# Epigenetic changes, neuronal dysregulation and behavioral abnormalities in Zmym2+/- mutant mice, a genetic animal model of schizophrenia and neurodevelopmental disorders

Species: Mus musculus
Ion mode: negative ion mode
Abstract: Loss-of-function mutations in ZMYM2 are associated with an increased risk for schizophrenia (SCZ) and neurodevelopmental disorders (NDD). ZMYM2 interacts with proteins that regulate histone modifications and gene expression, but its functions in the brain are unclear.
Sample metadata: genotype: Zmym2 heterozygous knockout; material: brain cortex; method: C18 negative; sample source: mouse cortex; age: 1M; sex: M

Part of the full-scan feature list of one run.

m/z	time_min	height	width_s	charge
644.784	0.66	3.9e5	2	-
772.699	0.66	3.6e5	3	-
308.939	0.66	3.3e5	3	-
378.885	0.67	2.9e6	3	-
294.923	0.67	2.8e6	3	-
614.794	0.67	2.6e6	3	1
464.804	0.67	2.2e6	3	-
546.807	0.67	2.0e6	3	1
462.846	0.67	1.9e6	3	1
630.768	0.67	1.3e6	2	-
310.897	0.67	1.2e6	3	-
784.676	0.67	1.2e6	3	1
266.932	0.67	1.1e6	5	-
782.718	0.67	1.1e6	3	-
394.859	0.67	1.0e6	2	-
210.962	0.67	1.0e6	4	-
550.763	0.67	7.2e5	2	-
714.729	0.67	7.1e5	2	-
198.945	0.67	6.7e5	4	-
562.781	0.67	6.7e5	2	-
460.887	0.67	6.3e5	3	-
478.819	0.67	6.2e5	3	-
632.766	0.67	5.9e5	3	-
392.900	0.67	4.9e5	3	-
712.772	0.67	4.6e5	2	-
780.760	0.67	4.3e5	3	-
716.726	0.67	4.3e5	3	-
688.737	0.67	4.0e5	3	-
536.788	0.67	3.7e5	3	-
212.920	0.67	2.6e6	3	-
142.975	0.67	1.9e6	3	-
548.765	0.67	1.7e6	3	-
466.802	0.67	8.1e5	3	-
632.727	0.67	7.4e5	3	-
671.851	0.67	6.5e5	1	-
286.864	0.67	5.9e5	6	-
634.725	0.67	5.3e5	2	-
716.689	0.67	4.5e5	2	-
827.758	0.67	4.4e5	1	-
114.990	0.67	4.3e5	4	-
503.929	0.67	4.2e5	1	-
811.784	0.67	4.1e5	2	-
214.919	0.67	3.8e5	3	-
723.865	0.67	3.5e5	1	-
777.837	0.67	3.5e5	2	-
639.904	0.67	3.3e5	2	-
421.927	0.68	2.8e6	2	1
337.966	0.68	2.8e6	2	-
405.953	0.68	2.7e6	2	1
573.875	0.68	2.4e6	1	-
321.992	0.68	2.3e6	2	-
489.914	0.68	2.3e6	2	-
589.849	0.68	2.2e6	1	-
505.887	0.68	2.2e6	1	1
657.836	0.68	1.9e6	1	1
557.901	0.68	1.8e6	1	1
641.862	0.68	1.7e6	1	-
741.798	0.68	1.5e6	1	1
725.824	0.68	1.3e6	1	-
437.901	0.68	1.3e6	1	-
389.979	0.68	1.2e6	2	-
473.940	0.68	1.2e6	1	-
254.004	0.68	1.2e6	1	-
353.939	0.68	1.2e6	2	-
673.811	0.68	1.1e6	1	-
809.786	0.68	1.0e6	1	-
238.030	0.68	8.2e5	2	-
521.861	0.68	8.2e5	1	-
709.849	0.68	8.2e5	1	-
757.772	0.68	7.9e5	1	-
591.847	0.68	7.8e5	1	-
306.018	0.68	7.8e5	2	-
625.888	0.68	7.8e5	1	-
825.760	0.68	7.3e5	1	-
605.823	0.68	7.1e5	1	-
575.873	0.68	7.1e5	1	-
793.812	0.68	6.9e5	2	-
587.890	0.68	5.9e5	1	-
655.878	0.68	5.7e5	1	-
419.968	0.68	5.6e5	1	-
541.927	0.68	5.6e5	1	-
643.860	0.68	5.5e5	1	-
519.903	0.68	5.3e5	1	-
269.978	0.68	5.1e5	1	-
603.863	0.68	5.1e5	1	-
571.916	0.68	5.0e5	1	-
491.912	0.68	5.0e5	1	-
675.808	0.68	4.9e5	1	-
727.822	0.68	4.9e5	1	-
435.942	0.68	4.9e5	2	-
755.814	0.68	4.9e5	1	-
439.898	0.68	4.5e5	1	-
714.894	0.68	4.4e5	1	-
739.839	0.68	4.4e5	1	-
457.966	0.68	4.1e5	1	-
759.770	0.68	3.8e5	1	-
687.826	0.68	3.8e5	1	-
630.932	0.68	3.8e5	1	-
841.734	0.68	3.7e5	1	-
698.921	0.68	3.6e5	1	-
339.963	0.68	3.4e5	1	-
523.859	0.68	3.4e5	1	-
823.802	0.68	3.3e5	1	-
614.959	0.68	3.3e5	1	-
194.103	0.68	9.0e5	2	-
546.971	0.68	4.5e5	1	-
463.011	0.68	4.3e5	1	-
782.882	0.68	3.6e5	1	-
562.945	0.68	3.6e5	1	-
206.103	0.68	3.5e5	2	-
365.972	0.69	2.5e6	1	-
381.946	0.69	1.4e6	1	-
227.101	0.69	1.1e6	1	-
243.075	0.69	3.7e5	1	-
288.083	0.69	3.6e5	6	-
270.107	0.69	2.6e6	1	-
242.077	0.69	1.9e6	2	1
156.028	0.69	1.4e6	1	-
172.022	0.69	1.3e6	1	-
207.999	0.69	8.5e5	1	-
154.947	0.69	3.9e5	2	-
172.957	0.69	3.7e5	1	-
483.112	0.69	2.4e6	1	-
134.047	0.69	2.2e6	1	-
273.060	0.69	2.1e6	1	-
246.013	0.69	1.9e6	1	-
215.039	0.69	1.3e6	1	-
112.052	0.69	1.2e6	2	-
271.103	0.69	6.7e5	1	-
478.060	0.69	5.8e5	1	-
468.140	0.69	4.2e5	1	-
232.924	0.69	3.5e5	2	-
309.037	0.70	3.2e6	1	-
299.097	0.70	3.1e6	1	-
308.032	0.70	2.6e6	1	-
74.024	0.70	2.5e6	2	-
284.098	0.70	2.4e6	1	-
330.071	0.70	2.2e6	1	-
276.131	0.70	2.2e6	1	-
315.071	0.70	2.1e6	1	-
109.041	0.70	2.1e6	1	-
154.062	0.70	1.6e6	1	-
261.131	0.70	1.4e6	1	-
318.986	0.70	1.4e6	1	-
303.012	0.70	1.4e6	1	-
310.125	0.70	1.3e6	2	-
174.088	0.70	1.3e6	1	-
125.035	0.70	1.1e6	1	-
241.059	0.70	9.9e5	2	-
289.115	0.70	8.4e5	2	-
113.036	0.70	6.6e5	1	-
383.114	0.70	6.5e5	1	-
321.130	0.70	5.4e5	1	-
280.103	0.70	5.2e5	2	-
268.103	0.70	4.6e5	1	-
618.169	0.70	4.5e5	1	-
84.045	0.70	4.5e5	1	-
258.038	0.70	4.4e5	1	-
271.081	0.70	3.1e6	1	-
281.030	0.70	3.1e6	1	-
286.081	0.70	2.5e6	2	1
585.215	0.70	2.2e6	1	-
402.150	0.70	2.0e6	1	-
277.058	0.70	2.0e6	1	-
302.982	0.70	1.9e6	1	-
590.266	0.70	1.8e6	1	-
239.016	0.70	1.5e6	1	-
664.288	0.70	1.5e6	1	-
309.046	0.70	1.5e6	1	-
293.033	0.70	1.5e6	1	-
407.200	0.70	1.3e6	1	-
454.147	0.70	1.2e6	1	-
334.125	0.70	1.1e6	2	-
101.072	0.70	1.1e6	2	-
305.068	0.70	9.9e5	2	-
189.088	0.70	9.8e5	1	-
131.082	0.70	9.8e5	1	-
315.081	0.70	9.6e5	1	-
487.177	0.70	9.5e5	1	-
117.019	0.70	9.2e5	2	-
173.093	0.70	9.2e5	1	-
669.338	0.70	8.4e5	1	-
459.197	0.70	8.3e5	1	-
221.060	0.70	8.3e5	2	-
155.046	0.70	7.9e5	1	-
575.267	0.70	7.9e5	1	-
543.168	0.70	7.8e5	1	-
239.077	0.70	7.5e5	3	-
203.067	0.70	7.0e5	2	-
444.197	0.70	6.4e5	1	-
385.146	0.70	5.5e5	2	-
72.993	0.70	5.4e5	2	-
538.269	0.70	5.3e5	1	-
275.124	0.70	5.2e5	2	-
266.088	0.70	4.5e5	1	-
296.037	0.70	4.3e5	5	-
320.075	0.70	3.8e5	2	-
533.104	0.70	3.4e5	2	-
168.043	0.71	3.0e6	3	-
293.042	0.71	2.1e6	1	-
779.354	0.71	1.8e6	1	-
386.146	0.71	1.7e6	1	-
255.076	0.71	1.6e6	1	-
309.016	0.71	1.5e6	1	-
189.051	0.71	1.3e6	2	-
229.082	0.71	9.1e5	2	-
292.115	0.71	9.1e5	1	-
591.249	0.71	7.7e5	1	-
233.077	0.71	7.0e5	2	-
488.161	0.71	6.3e5	3	-
517.214	0.71	5.9e5	1	-
470.130	0.71	4.8e5	1	-
242.051	0.71	4.3e5	3	-
219.062	0.71	4.1e5	1	-
464.096	0.71	3.8e5	1	-
527.164	0.71	2.5e6	1	-
569.211	0.71	2.5e6	1	-
261.072	0.71	2.4e6	4	1
448.092	0.71	2.1e6	1	-
270.076	0.71	2.0e6	2	-
346.986	0.71	1.7e6	4	-
147.043	0.71	1.5e6	2	-
287.064	0.71	9.3e5	2	-
252.065	0.71	9.2e5	2	-
438.142	0.71	8.9e5	1	-
507.149	0.71	8.0e5	3	-
710.230	0.71	7.9e5	1	-
704.175	0.71	7.5e5	1	-
773.300	0.71	6.4e5	1	-
459.139	0.71	5.9e5	2	-
396.095	0.71	5.9e5	2	-
621.207	0.71	5.5e5	1	-
405.040	0.71	5.3e5	4	-
288.974	0.71	4.9e5	1	-
493.054	0.71	4.4e5	1	-
642.229	0.71	4.1e5	1	-
280.026	0.71	3.8e5	1	-
122.985	0.71	3.3e5	1	-
380.091	0.72	2.3e6	2	-
652.179	0.72	1.2e6	1	-
694.226	0.72	9.9e5	1	-
358.032	0.72	9.0e5	3	-
767.244	0.72	8.2e5	1	-
181.028	0.72	6.9e5	2	-
819.240	0.72	6.9e5	2	-
662.128	0.72	5.6e5	2	-
394.102	0.72	5.1e5	2	-
612.113	0.72	5.0e5	3	-
787.144	0.72	4.8e5	1	-
829.191	0.72	4.5e5	2	-
215.032	0.72	4.4e5	3	-
381.109	0.72	3.6e5	1	-
688.171	0.72	2.8e6	2	1
646.124	0.72	2.2e6	2	1
563.156	0.72	1.8e6	2	-
777.194	0.72	9.6e5	2	-
293.099	0.72	8.8e5	2	-
521.109	0.72	7.6e5	1	-
186.970	0.72	7.2e5	4	-
226.065	0.72	7.1e5	4	-
259.954	0.72	6.1e5	4	-
728.086	0.72	5.0e5	3	-
364.091	0.73	3.0e6	3	-
271.060	0.73	2.8e6	3	-
125.004	0.73	2.0e6	3	-
106.981	0.73	1.6e6	4	-
761.189	0.73	1.5e6	2	-
771.139	0.73	1.4e6	2	-
390.040	0.73	1.0e6	3	-
550.094	0.73	8.5e5	4	-
335.994	0.73	7.6e5	4	-
260.088	0.73	6.2e5	3	-
740.167	0.73	5.8e5	2	-
615.152	0.73	4.9e5	2	-
304.070	0.73	4.4e5	3	-
160.061	0.73	4.2e5	2	-
559.098	0.73	3.9e5	2	-
454.126	0.73	3.8e5	2	-
656.073	0.73	3.7e5	3	-
146.283	0.73	3.5e5	2	-
305.569	0.73	3.4e5	4	-
145.810	0.73	3.2e5	2	-
515.054	0.73	2.5e6	3	1
557.101	0.73	2.1e6	3	-
813.186	0.73	1.2e6	2	1
133.027	0.73	1.1e6	3	-
114.056	0.73	1.1e6	3	-
603.070	0.73	8.9e5	2	-
446.958	0.73	4.9e5	3	-
399.118	0.73	2.6e6	3	-
386.130	0.73	8.8e5	3	-
461.008	0.73	6.3e5	3	-
474.145	0.73	5.3e5	2	-
473.004	0.73	4.8e5	2	-
81.953	0.73	4.8e5	3	-
132.234	0.73	4.3e5	2	-
473.997	0.73	4.1e5	3	-
807.131	0.74	2.3e6	2	1
640.069	0.74	2.2e6	2	-
279.083	0.74	9.5e5	2	-
372.114	0.74	7.1e5	2	-
736.158	0.74	6.7e5	3	-
345.097	0.74	6.6e5	3	-
250.020	0.74	6.5e5	3	-
781.088	0.74	4.6e5	2	-
404.130	0.74	4.5e5	3	-
353.119	0.74	4.3e5	1	-
367.135	0.74	3.3e5	2	-
126.011	0.74	2.7e6	2	-
765.084	0.74	2.6e6	2	1
274.104	0.74	1.9e6	3	-
257.044	0.74	1.6e6	2	-
698.120	0.74	6.5e5	2	-
283.078	0.74	6.4e5	3	-
265.067	0.74	6.1e5	2	-
558.104	0.74	5.7e5	2	-
555.968	0.74	5.2e5	2	-
447.058	0.74	4.9e5	5	-
229.046	0.74	4.5e5	2	-
245.971	0.74	3.9e5	3	-
655.067	0.74	3.8e5	3	-
365.095	0.74	3.8e5	2	-
472.001	0.75	2.8e6	3	-
613.138	0.75	2.0e6	3	-
140.986	0.75	1.5e6	6	-
116.072	0.75	1.3e6	3	-
441.945	0.75	1.2e6	3	-
722.031	0.75	9.2e5	2	-
537.006	0.75	6.9e5	3	-
322.044	0.75	6.2e5	5	-
771.061	0.75	5.7e5	2	-
385.103	0.75	4.9e5	2	-
738.154	0.75	4.2e5	4	-
358.092	0.75	4.0e5	2	-
344.017	0.75	3.6e5	3	-
221.974	0.75	2.7e6	3	-
521.032	0.75	1.7e6	2	-
254.033	0.75	1.5e6	3	-
304.078	0.75	1.1e6	3	-
148.051	0.75	1.0e6	2	-
646.046	0.75	5.8e5	2	-
149.009	0.75	4.3e5	5	-
782.143	0.75	3.5e5	1	-
767.131	0.76	1.7e6	2	1
167.021	0.76	1.2e6	3	-
657.127	0.76	9.2e5	2	-
700.167	0.76	7.6e5	2	-
597.017	0.76	7.5e5	2	-
429.092	0.76	6.2e5	2	-
783.136	0.76	5.7e5	1	-
773.186	0.76	5.4e5	1	-
396.018	0.76	5.3e5	3	-
257.077	0.76	3.7e5	2	-
318.094	0.76	3.7e5	2	-
523.028	0.76	3.4e5	2	-
130.998	0.76	8.2e5	6	-
740.082	0.76	8.1e5	1	-
139.984	0.76	8.1e5	2	-
413.142	0.76	8.1e5	2	-
279.026	0.76	7.9e5	2	-
231.098	0.76	7.8e5	3	-
411.982	0.76	6.9e5	2	-
532.112	0.76	6.4e5	2	-
286.041	0.76	5.5e5	1	-
523.156	0.76	5.0e5	1	-
453.946	0.76	4.6e5	2	-
157.036	0.76	3.5e5	2	-
386.087	0.76	3.4e5	2	-
414.126	0.77	2.7e6	2	1
148.043	0.77	2.2e6	2	-
306.058	0.77	2.2e6	2	-
575.153	0.77	1.9e6	2	1
376.099	0.77	1.6e6	2	-
785.182	0.77	1.5e6	1	1
263.070	0.77	8.0e5	2	-
664.097	0.77	7.4e5	2	-
648.171	0.77	6.4e5	2	-
75.008	0.77	6.4e5	2	-
288.952	0.77	5.4e5	2	-
597.191	0.77	4.3e5	1	-
682.206	0.77	4.1e5	1	-
404.043	0.77	3.8e5	2	-
247.057	0.77	3.7e5	3	-
408.091	0.77	3.1e6	2	1
324.057	0.77	2.4e6	1	-
471.069	0.77	2.0e6	2	-
330.069	0.77	1.9e6	2	1
390.115	0.77	1.8e6	1	-
236.004	0.77	1.7e6	2	-
550.164	0.77	1.2e6	2	-
450.139	0.77	1.1e6	1	-
243.956	0.77	1.0e6	2	-
357.069	0.77	9.9e5	3	-
615.067	0.77	9.2e5	1	-
403.110	0.77	8.9e5	1	-
276.040	0.77	7.3e5	1	-
389.131	0.77	6.6e5	1	-
718.218	0.77	5.4e5	1	-
183.015	0.77	4.9e5	2	-
287.008	0.77	4.9e5	2	-
